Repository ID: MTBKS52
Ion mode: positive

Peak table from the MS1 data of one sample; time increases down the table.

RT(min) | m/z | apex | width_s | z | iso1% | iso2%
16.45 | 677.641 | 2.0e1 | 6 | - | - | -
16.45 | 601.506 | 1.9e1 | 4 | - | - | -
16.45 | 701.626 | 1.6e1 | 4 | - | - | -
16.45 | 603.358 | 7.0e0 | 5 | - | - | -
16.46 | 625.164 | 4.5e1 | 6 | - | - | -
16.46 | 646.589 | 4.1e1 | 7 | - | - | -
16.46 | 638.597 | 3.8e1 | 11 | - | - | -
16.46 | 704.644 | 2.7e1 | 7 | - | - | -
16.46 | 599.587 | 1.7e1 | 3 | - | - | -
16.46 | 301.136 | 1.4e1 | 6 | - | - | -
16.46 | 624.590 | 5.2e1 | 10 | - | - | -
16.46 | 662.606 | 4.7e1 | 4 | - | - | -
16.46 | 567.518 | 3.5e1 | 11 | - | - | -
16.46 | 600.498 | 2.9e1 | 3 | - | - | -
16.46 | 598.493 | 2.6e1 | 4 | - | - | -
16.46 | 521.459 | 1.7e1 | 3 | - | - | -
16.46 | 259.150 | 1.6e1 | 9 | - | - | -
16.46 | 136.025 | 1.4e1 | 9 | - | - | -
16.46 | 518.432 | 1.3e1 | 3 | - | - | -
16.47 | 660.588 | 3.8e1 | 4 | - | - | -
16.47 | 522.477 | 3.8e1 | 6 | - | - | -
16.47 | 626.166 | 3.5e1 | 4 | - | - | -
16.47 | 682.615 | 1.7e1 | 4 | - | - | -
16.47 | 514.498 | 1.6e1 | 3 | - | - | -
16.48 | 158.965 | 2.9e1 | 7 | - | - | -
16.48 | 573.479 | 2.5e1 | 4 | - | - | -
16.48 | 813.455 | 2.4e1 | 2 | - | - | -
16.49 | 622.590 | 5.5e1 | 4 | - | - | -
16.49 | 630.554 | 4.1e1 | 7 | - | - | -
16.49 | 525.474 | 2.4e1 | 5 | - | - | -
16.49 | 523.460 | 2.3e1 | 5 | - | - | -
16.49 | 471.313 | 1.7e1 | 4 | - | - | -
16.49 | 706.460 | 1.4e1 | 4 | - | - | -
16.50 | 632.569 | 5.4e1 | 4 | - | - | -
16.50 | 648.586 | 4.9e1 | 4 | - | - | -
16.50 | 602.529 | 4.1e1 | 5 | - | - | -
16.50 | 338.328 | 2.5e1 | 7 | - | - | -
16.50 | 511.469 | 1.8e1 | 8 | - | - | -
16.50 | 732.676 | 1.4e1 | 4 | - | - | -
16.50 | 555.435 | 9.7e0 | 5 | - | - | -
16.50 | 421.301 | 8.7e0 | 5 | - | - | -
16.51 | 607.547 | 4.6e1 | 5 | - | - | -
16.51 | 540.508 | 3.8e1 | 4 | - | - | -
16.51 | 526.492 | 3.5e1 | 5 | - | - | -
16.51 | 694.646 | 2.5e1 | 3 | - | - | -
16.51 | 102.084 | 2.0e1 | 3 | - | - | -
16.51 | 530.434 | 1.7e1 | 14 | - | - | -
16.51 | 500.489 | 1.4e1 | 4 | - | - | -
16.51 | 124.093 | 1.0e1 | 12 | - | - | -
16.51 | 531.450 | 8.1e0 | 4 | - | - | -
16.52 | 273.161 | 4.1e1 | 13 | - | - | -
16.52 | 674.607 | 3.2e1 | 4 | - | - | -
16.52 | 672.592 | 3.2e1 | 8 | - | - | -
16.52 | 551.495 | 3.2e1 | 6 | - | - | -
16.52 | 506.436 | 2.4e1 | 9 | - | - | -
16.52 | 517.400 | 1.4e1 | 5 | - | - | -
16.52 | 636.596 | 5.3e1 | 18 | - | - | -
16.52 | 510.478 | 3.5e1 | 5 | - | - | -
16.52 | 670.574 | 2.3e1 | 7 | - | - | -
16.52 | 733.679 | 1.3e1 | 4 | - | - | -
16.52 | 543.428 | 1.2e1 | 4 | - | - | -
16.53 | 632.557 | 5.1e1 | 3 | - | - | -
16.53 | 548.481 | 4.6e1 | 10 | - | - | -
16.53 | 524.476 | 4.4e1 | 10 | - | - | -
16.53 | 324.316 | 3.7e1 | 5 | - | - | -
16.53 | 496.456 | 3.1e1 | 7 | - | - | -
16.53 | 577.512 | 2.8e1 | 9 | - | - | -
16.53 | 613.489 | 2.6e1 | 5 | - | - | -
16.53 | 719.684 | 1.3e1 | 4 | - | - | -
16.54 | 642.559 | 3.0e1 | 4 | - | - | -
16.54 | 520.448 | 2.6e1 | 8 | - | - | -
16.54 | 661.603 | 2.1e1 | 9 | - | - | -
16.54 | 547.459 | 1.8e1 | 5 | - | - | -
16.55 | 582.565 | 5.7e1 | 7 | - | - | -
16.55 | 646.578 | 4.8e1 | 11 | - | - | -
16.55 | 522.462 | 3.4e1 | 5 | - | - | -
16.55 | 695.663 | 1.5e1 | 4 | - | - | -
16.55 | 821.457 | 1.4e1 | 3 | - | - | -
16.55 | 528.523 | 1.4e1 | 3 | - | - | -
16.55 | 136.020 | 1.2e1 | 4 | - | - | -
16.55 | 738.614 | 7.1e0 | 4 | - | - | -
16.56 | 675.604 | 2.4e1 | 12 | - | - | -
16.56 | 532.445 | 2.3e1 | 8 | - | - | -
16.57 | 607.559 | 4.2e1 | 6 | - | - | -
16.57 | 609.574 | 4.1e1 | 8 | - | - | -
16.57 | 146.983 | 3.9e1 | 37 | - | - | -
16.57 | 602.515 | 3.7e1 | 6 | - | - | -
16.57 | 549.470 | 3.0e1 | 5 | - | - | -
16.57 | 215.126 | 2.6e1 | 13 | - | - | -
16.57 | 102.135 | 2.6e1 | 13 | - | - | -
16.57 | 103.962 | 1.7e1 | 4 | - | - | -
16.57 | 140.999 | 1.1e1 | 4 | - | - | -
16.57 | 563.499 | 2.9e1 | 9 | - | - | -
16.57 | 555.527 | 2.7e1 | 6 | - | - | -
16.57 | 535.468 | 2.4e1 | 10 | - | - | -
16.57 | 559.451 | 1.8e1 | 3 | - | - | -
16.57 | 513.499 | 1.2e1 | 4 | - | - | -
16.58 | 265.958 | 5.1e1 | 11 | - | - | -
16.58 | 226.951 | 4.9e1 | 7 | - | - | -
16.58 | 524.487 | 4.6e1 | 6 | - | - | -
16.58 | 526.495 | 3.4e1 | 7 | - | - | -
16.58 | 603.521 | 2.4e1 | 12 | - | - | -
16.58 | 482.425 | 2.3e1 | 5 | - | - | -
16.58 | 657.568 | 1.6e1 | 6 | - | - | -
16.58 | 712.609 | 1.4e1 | 5 | - | - | -
16.59 | 662.613 | 4.5e1 | 6 | - | - | -
16.59 | 229.139 | 3.6e1 | 11 | - | - | -
16.59 | 546.459 | 2.7e1 | 11 | - | - | -
16.59 | 665.627 | 2.5e1 | 6 | - | - | -
16.59 | 430.899 | 2.0e1 | 2 | - | - | -
16.59 | 691.634 | 1.5e1 | 6 | - | - | -
16.60 | 554.531 | 5.0e1 | 4 | - | - | -
16.60 | 624.600 | 4.4e1 | 9 | - | - | -
16.60 | 676.620 | 4.1e1 | 6 | - | - | -
16.60 | 674.600 | 3.6e1 | 6 | - | - | -
16.60 | 589.510 | 2.8e1 | 5 | - | - | -
16.61 | 550.488 | 4.3e1 | 4 | - | - | -
16.61 | 652.614 | 3.5e1 | 9 | - | - | -
16.61 | 129.994 | 3.4e1 | 6 | - | - | -
16.61 | 698.606 | 2.0e1 | 7 | - | - | -
16.61 | 587.482 | 1.8e1 | 10 | - | - | -
16.61 | 480.431 | 1.5e1 | 6 | - | - | -
16.61 | 509.447 | 1.1e1 | 4 | - | - | -
16.61 | 171.154 | 7.1e0 | 3 | - | - | -
16.62 | 632.572 | 4.9e1 | 5 | - | - | -
16.62 | 581.547 | 3.8e1 | 8 | - | - | -
16.62 | 595.557 | 3.2e1 | 10 | - | - | -
16.62 | 637.598 | 2.8e1 | 8 | - | - | -
16.62 | 591.529 | 2.7e1 | 5 | - | - | -
16.62 | 686.613 | 2.3e1 | 4 | - | - | -
16.62 | 631.543 | 2.1e1 | 4 | - | - | -
16.62 | 547.449 | 2.0e1 | 5 | - | - | -
16.62 | 197.980 | 1.3e1 | 3 | - | - | -
16.63 | 576.504 | 5.6e1 | 5 | - | - | -
16.63 | 565.508 | 3.2e1 | 7 | - | - | -
16.63 | 603.504 | 3.0e1 | 3 | - | - | -
16.63 | 661.577 | 2.4e1 | 7 | - | - | -
16.63 | 714.638 | 1.7e1 | 6 | - | - | -
16.63 | 514.497 | 1.4e1 | 4 | - | - | -
16.63 | 685.569 | 1.4e1 | 5 | - | - | -
16.63 | 173.080 | 1.3e1 | 8 | - | - | -
16.63 | 536.478 | 3.9e1 | 4 | - | - | -
16.63 | 229.133 | 3.2e1 | 4 | - | - | -
16.63 | 678.635 | 2.8e1 | 4 | - | - | -
16.63 | 561.465 | 2.4e1 | 4 | - | - | -
16.64 | 597.573 | 2.4e1 | 8 | - | - | -
16.64 | 720.680 | 1.4e1 | 3 | - | - | -
16.64 | 217.099 | 1.3e1 | 5 | - | - | -
16.64 | 136.029 | 1.1e1 | 4 | - | - | -
16.65 | 167.036 | 4.3e1 | 4 | - | - | -
16.65 | 579.520 | 3.4e1 | 6 | - | - | -
16.65 | 506.425 | 1.4e1 | 6 | - | - | -
16.65 | 726.612 | 1.0e1 | 4 | - | - | -
16.65 | 715.160 | 9.1e0 | 5 | - | - | -
16.66 | 522.477 | 2.6e1 | 4 | - | - | -
16.66 | 304.957 | 2.4e1 | 4 | - | - | -
16.66 | 714.621 | 1.4e1 | 6 | - | - | -
16.67 | 638.618 | 4.9e1 | 5 | - | - | -
16.67 | 574.490 | 3.7e1 | 4 | - | - | -
16.67 | 667.634 | 1.9e1 | 4 | - | - | -
16.68 | 536.492 | 4.3e1 | 5 | - | - | -
16.68 | 644.575 | 3.8e1 | 4 | - | - | -
16.68 | 621.582 | 3.3e1 | 4 | - | - | -
16.68 | 639.608 | 1.6e1 | 2 | - | - | -
16.68 | 399.298 | 1.4e1 | 8 | - | - | -
16.68 | 498.477 | 2.1e1 | 6 | - | - | -
16.68 | 611.593 | 1.8e1 | 5 | - | - | -
16.68 | 509.463 | 1.6e1 | 4 | - | - | -
16.68 | 696.605 | 1.2e1 | 4 | - | - | -
16.69 | 650.610 | 4.8e1 | 12 | - | - | -
16.69 | 535.460 | 2.3e1 | 5 | - | - | -
16.69 | 631.554 | 2.2e1 | 4 | - | - | -
16.69 | 547.461 | 2.0e1 | 8 | - | - | -
16.69 | 186.148 | 1.6e1 | 4 | - | - | -
16.69 | 517.420 | 1.1e1 | 5 | - | - | -
16.70 | 548.474 | 3.9e1 | 13 | - | - | -
16.70 | 665.641 | 2.2e1 | 4 | - | - | -
16.70 | 670.580 | 2.1e1 | 8 | - | - | -
16.70 | 715.153 | 1.0e1 | 4 | - | - | -
16.70 | 124.093 | 1.0e1 | 5 | - | - | -
16.71 | 265.959 | 5.7e1 | 4 | - | - | -
16.71 | 674.612 | 3.9e1 | 6 | - | - | -
16.71 | 600.513 | 3.2e1 | 3 | - | - | -
16.71 | 621.392 | 2.7e1 | 6 | - | - | -
16.71 | 706.651 | 2.5e1 | 6 | - | - | -
16.71 | 523.456 | 2.1e1 | 4 | - | - | -
16.71 | 643.536 | 1.8e1 | 3 | - | - | -
16.71 | 171.147 | 1.1e1 | 9 | - | - | -
16.72 | 538.497 | 5.5e1 | 18 | - | - | -
16.72 | 662.605 | 3.7e1 | 3 | - | - | -
16.72 | 534.460 | 2.9e1 | 4 | - | - | -
16.72 | 524.492 | 2.8e1 | 4 | - | - | -
16.72 | 544.443 | 2.7e1 | 6 | - | - | -
16.72 | 558.473 | 2.3e1 | 4 | - | - | -
16.72 | 663.631 | 2.2e1 | 4 | - | - | -
16.72 | 758.182 | 8.1e0 | 6 | - | - | -
16.73 | 576.504 | 3.6e1 | 4 | - | - | -
16.74 | 596.567 | 5.8e1 | 15 | - | - | -
16.74 | 624.591 | 5.1e1 | 3 | - | - | -
16.74 | 660.592 | 4.8e1 | 6 | - | - | -
16.74 | 182.190 | 2.9e1 | 15 | - | - | -
16.74 | 427.271 | 2.9e1 | 7 | - | - | -
16.74 | 583.565 | 2.8e1 | 13 | - | - | -
16.74 | 542.531 | 2.2e1 | 13 | - | - | -
16.74 | 568.550 | 4.7e1 | 3 | - | - | -
16.74 | 565.512 | 4.3e1 | 2 | - | - | -
16.74 | 638.606 | 3.5e1 | 12 | - | - | -
16.74 | 149.023 | 3.0e1 | 3 | - | - | -
16.74 | 688.629 | 2.6e1 | 7 | - | - | -
16.74 | 612.505 | 2.3e1 | 7 | - | - | -
16.74 | 496.454 | 2.3e1 | 7 | - | - | -
16.74 | 471.308 | 1.8e1 | 5 | - | - | -
16.74 | 710.591 | 1.6e1 | 9 | - | - | -
16.74 | 480.427 | 1.3e1 | 3 | - | - | -
16.75 | 676.618 | 4.2e1 | 4 | - | - | -
16.75 | 597.463 | 1.3e1 | 4 | - | - | -
16.76 | 526.500 | 3.7e1 | 10 | - | - | -
16.76 | 642.553 | 2.4e1 | 9 | - | - | -
16.76 | 494.439 | 2.2e1 | 7 | - | - | -
16.76 | 645.564 | 2.1e1 | 3 | - | - | -
16.76 | 671.596 | 1.5e1 | 5 | - | - | -
16.77 | 537.469 | 3.8e1 | 3 | - | - | -
16.77 | 649.588 | 3.4e1 | 7 | - | - | -
16.77 | 521.459 | 2.0e1 | 8 | - | - | -
16.77 | 541.517 | 1.8e1 | 8 | - | - | -
16.77 | 611.146 | 1.2e1 | 4 | - | - | -
16.77 | 326.866 | 1.1e1 | 4 | - | - | -
16.78 | 265.955 | 5.5e1 | 11 | - | - | -
16.78 | 621.561 | 3.4e1 | 5 | - | - | -
16.78 | 584.566 | 2.6e1 | 4 | - | - | -
16.78 | 528.514 | 2.0e1 | 9 | - | - | -
16.78 | 442.286 | 1.3e1 | 5 | - | - | -
16.79 | 554.531 | 4.3e1 | 8 | - | - | -
16.79 | 588.509 | 3.6e1 | 5 | - | - | -
16.79 | 591.526 | 3.1e1 | 9 | - | - | -
16.79 | 359.207 | 1.6e1 | 4 | - | - | -
16.79 | 170.098 | 1.3e1 | 6 | - | - | -
16.79 | 636.601 | 5.2e1 | 4 | - | - | -
16.79 | 646.577 | 5.1e1 | 10 | - | - | -
16.79 | 609.560 | 4.4e1 | 4 | - | - | -
16.79 | 630.555 | 4.4e1 | 20 | - | - | -
16.79 | 567.525 | 3.3e1 | 5 | - | - | -
16.79 | 558.057 | 3.2e1 | 5 | - | - | -
16.79 | 569.551 | 2.8e1 | 9 | - | - | -
16.79 | 599.467 | 2.2e1 | 6 | - | - | -
16.79 | 149.028 | 2.2e1 | 7 | - | - | -
16.79 | 716.643 | 1.8e1 | 4 | - | - | -
16.79 | 511.464 | 1.5e1 | 10 | - | - | -
16.79 | 185.113 | 9.1e0 | 4 | - | - | -
16.80 | 576.514 | 5.6e1 | 9 | - | - | -
16.80 | 565.163 | 4.9e1 | 3 | - | - | -
16.80 | 607.563 | 3.5e1 | 4 | - | - | -
16.80 | 567.537 | 3.2e1 | 8 | - | - | -
16.80 | 614.532 | 3.0e1 | 6 | - | - | -
16.80 | 102.095 | 1.6e1 | 7 | - | - | -
16.80 | 518.437 | 1.6e1 | 3 | - | - | -
16.80 | 691.649 | 1.4e1 | 8 | - | - | -
16.80 | 250.171 | 1.0e1 | 3 | - | - | -
16.81 | 562.501 | 4.8e1 | 8 | - | - | -
16.81 | 507.447 | 1.8e1 | 7 | - | - | -
16.81 | 482.439 | 1.6e1 | 3 | - | - | -
16.81 | 537.351 | 1.4e1 | 4 | - | - | -
16.82 | 632.567 | 5.3e1 | 6 | - | - | -
16.82 | 524.480 | 4.2e1 | 4 | - | - | -
16.82 | 595.547 | 3.1e1 | 2 | - | - | -
16.82 | 623.589 | 2.8e1 | 4 | - | - | -
16.83 | 644.562 | 3.9e1 | 11 | - | - | -
16.83 | 560.483 | 3.9e1 | 6 | - | - | -
16.83 | 549.473 | 3.0e1 | 5 | - | - | -
16.83 | 603.517 | 2.8e1 | 5 | - | - | -
16.83 | 573.452 | 2.5e1 | 5 | - | - | -
16.83 | 589.499 | 2.3e1 | 5 | - | - | -
16.83 | 304.960 | 2.1e1 | 5 | - | - | -
16.84 | 226.951 | 5.4e1 | 6 | - | - | -
16.84 | 522.471 | 3.5e1 | 4 | - | - | -
16.84 | 672.588 | 3.5e1 | 4 | - | - | -
16.84 | 537.487 | 2.7e1 | 6 | - | - | -
16.84 | 686.591 | 2.3e1 | 4 | - | - | -
16.84 | 571.453 | 1.8e1 | 6 | - | - | -
16.84 | 627.507 | 9.2e0 | 5 | - | - | -
16.84 | 660.599 | 4.7e1 | 4 | - | - | -
16.84 | 539.496 | 3.4e1 | 12 | - | - | -
16.84 | 702.628 | 3.2e1 | 7 | - | - | -
16.84 | 508.449 | 2.6e1 | 5 | - | - | -
16.84 | 399.287 | 1.4e1 | 5 | - | - | -
16.85 | 562.494 | 5.4e1 | 3 | - | - | -
16.85 | 581.540 | 4.4e1 | 10 | - | - | -
16.85 | 273.154 | 4.1e1 | 4 | - | - | -
16.85 | 520.454 | 2.8e1 | 7 | - | - | -
16.85 | 304.954 | 2.8e1 | 5 | - | - | -
16.85 | 583.548 | 2.5e1 | 5 | - | - | -
16.85 | 765.418 | 1.5e1 | 4 | - | - | -
16.86 | 536.482 | 4.1e1 | 10 | - | - | -
16.86 | 667.629 | 2.3e1 | 4 | - | - | -
16.87 | 650.601 | 5.3e1 | 4 | - | - | -
16.87 | 633.563 | 3.9e1 | 6 | - | - | -
16.87 | 588.500 | 3.8e1 | 5 | - | - | -
16.87 | 572.477 | 2.3e1 | 6 | - | - | -
16.87 | 146.981 | 1.8e1 | 5 | - | - | -
16.87 | 770.714 | 1.3e1 | 5 | - | - | -
16.87 | 315.160 | 1.1e1 | 5 | - | - | -
16.88 | 588.511 | 3.8e1 | 11 | - | - | -
16.88 | 565.507 | 3.2e1 | 5 | - | - | -
16.88 | 605.543 | 3.2e1 | 5 | - | - | -
16.88 | 692.667 | 2.9e1 | 6 | - | - | -
16.88 | 556.538 | 2.3e1 | 5 | - | - | -
16.88 | 570.448 | 1.5e1 | 5 | - | - | -
16.88 | 479.399 | 8.1e0 | 4 | - | - | -
16.89 | 660.588 | 5.0e1 | 8 | - | - | -
16.89 | 636.591 | 4.8e1 | 2 | - | - | -
16.89 | 574.500 | 3.7e1 | 6 | - | - | -
16.89 | 600.499 | 3.5e1 | 5 | - | - | -
16.89 | 553.528 | 2.9e1 | 5 | - | - | -
16.89 | 567.533 | 2.7e1 | 5 | - | - | -
16.89 | 146.985 | 2.5e1 | 5 | - | - | -
16.89 | 714.639 | 2.1e1 | 6 | - | - | -
16.90 | 582.555 | 5.7e1 | 4 | - | - | -
16.90 | 610.582 | 4.6e1 | 17 | - | - | -
16.90 | 638.604 | 4.6e1 | 4 | 1 | 50 | -
16.90 | 642.551 | 3.0e1 | 6 | - | - | -
16.90 | 508.445 | 2.4e1 | 2 | - | - | -
16.90 | 186.142 | 1.6e1 | 4 | - | - | -
16.90 | 185.111 | 1.3e1 | 5 | - | - | -
16.90 | 576.505 | 5.7e1 | 6 | - | - | -
16.90 | 554.530 | 5.2e1 | 5 | - | - | -
16.90 | 624.584 | 4.4e1 | 5 | - | - | -
16.90 | 664.620 | 4.4e1 | 3 | - | - | -
16.90 | 229.136 | 3.2e1 | 5 | - | - | -
16.90 | 686.609 | 2.7e1 | 7 | - | - | -
16.90 | 691.644 | 1.6e1 | 3 | - | - | -
16.91 | 265.956 | 5.7e1 | 9 | - | - | -
16.91 | 688.619 | 3.5e1 | 7 | - | - | -
16.91 | 427.265 | 3.5e1 | 5 | - | - | -
16.91 | 537.475 | 3.0e1 | 6 | - | - | -
16.91 | 591.529 | 2.9e1 | 4 | - | - | -
16.91 | 561.483 | 2.7e1 | 9 | - | - | -
16.91 | 734.686 | 2.7e1 | 5 | - | - | -
16.91 | 506.439 | 2.4e1 | 5 | - | - | -
16.91 | 545.440 | 1.8e1 | 5 | - | - | -
16.91 | 720.691 | 1.4e1 | 4 | - | - | -
16.91 | 301.153 | 1.3e1 | 2 | - | - | -
16.92 | 568.539 | 5.5e1 | 5 | - | - | -
16.92 | 644.572 | 4.1e1 | 14 | - | - | -
16.92 | 658.574 | 3.8e1 | 5 | - | - | -
16.92 | 362.917 | 2.1e1 | 4 | - | - | -
16.92 | 570.559 | 2.1e1 | 9 | - | - | -
16.93 | 646.584 | 4.6e1 | 5 | - | - | -
16.93 | 540.504 | 4.6e1 | 8 | - | - | -
16.93 | 638.596 | 3.9e1 | 3 | - | - | -
16.93 | 393.286 | 3.5e1 | 3 | - | - | -
16.93 | 614.523 | 3.2e1 | 5 | - | - | -
16.93 | 670.584 | 2.4e1 | 4 | - | - | -
16.93 | 730.666 | 2.2e1 | 4 | - | - | -
16.94 | 704.643 | 3.3e1 | 3 | - | - | -
16.94 | 182.191 | 2.4e1 | 4 | - | - | -
16.94 | 555.539 | 2.0e1 | 7 | - | - | -
16.94 | 559.349 | 1.6e1 | 3 | - | - | -
16.94 | 726.640 | 1.4e1 | 5 | - | - | -
16.95 | 609.568 | 3.3e1 | 6 | - | - | -
16.95 | 684.583 | 2.1e1 | 5 | - | - | -
16.95 | 484.467 | 1.7e1 | 4 | - | - | -
16.95 | 217.102 | 1.7e1 | 6 | - | - | -
16.95 | 534.466 | 4.2e1 | 8 | - | - | -
16.95 | 595.556 | 3.5e1 | 4 | - | - | -
16.95 | 619.552 | 3.0e1 | 5 | - | - | -
16.95 | 647.586 | 2.7e1 | 3 | - | - | -
16.95 | 583.566 | 2.0e1 | 5 | - | - | -
16.95 | 523.471 | 1.9e1 | 3 | - | - | -
16.95 | 718.677 | 1.8e1 | 4 | - | - | -
16.95 | 507.438 | 1.6e1 | 4 | - | - | -
16.96 | 574.489 | 3.9e1 | 2 | - | - | -
16.96 | 560.473 | 3.5e1 | 5 | - | - | -
16.96 | 639.627 | 1.9e1 | 4 | - | - | -
16.97 | 414.251 | 3.2e1 | 7 | - | - | -
16.97 | 551.497 | 3.1e1 | 4 | - | - | -
16.97 | 658.591 | 3.1e1 | 4 | - | - | -
16.97 | 821.482 | 2.2e1 | 4 | - | - | -
16.97 | 601.502 | 1.9e1 | 4 | - | - | -
16.97 | 715.155 | 8.1e0 | 5 | - | - | -
16.98 | 149.026 | 1.8e1 | 5 | - | - | -
16.99 | 441.282 | 5.7e1 | 4 | - | - | -
17.00 | 226.180 | 5.3e1 | 2 | - | - | -
17.00 | 229.198 | 3.4e1 | 4 | - | - | -
17.00 | 146.980 | 2.6e1 | 3 | - | - | -
17.01 | 284.179 | 5.5e1 | 4 | - | - | -
17.01 | 193.158 | 3.8e1 | 3 | - | - | -
17.01 | 103.961 | 1.4e1 | 4 | - | - | -
17.01 | 611.471 | 1.2e1 | 5 | - | - | -
17.01 | 170.096 | 1.3e1 | 3 | - | - | -
17.02 | 523.460 | 2.4e1 | 6 | - | - | -
17.02 | 619.390 | 2.1e1 | 4 | - | - | -
17.03 | 1027.473 | 2.6e1 | 7 | - | - | -
17.03 | 536.128 | 1.8e1 | 3 | - | - | -
17.04 | 660.595 | 5.8e1 | 24 | - | - | -
17.04 | 662.612 | 5.4e1 | 23 | 1 | 52 | -
17.04 | 893.417 | 5.2e1 | 4 | - | - | -
17.04 | 678.635 | 4.2e1 | 6 | - | - | -
17.04 | 688.635 | 3.9e1 | 7 | - | - | -
17.04 | 853.393 | 3.8e1 | 10 | - | - | -
17.04 | 623.577 | 3.6e1 | 5 | - | - | -
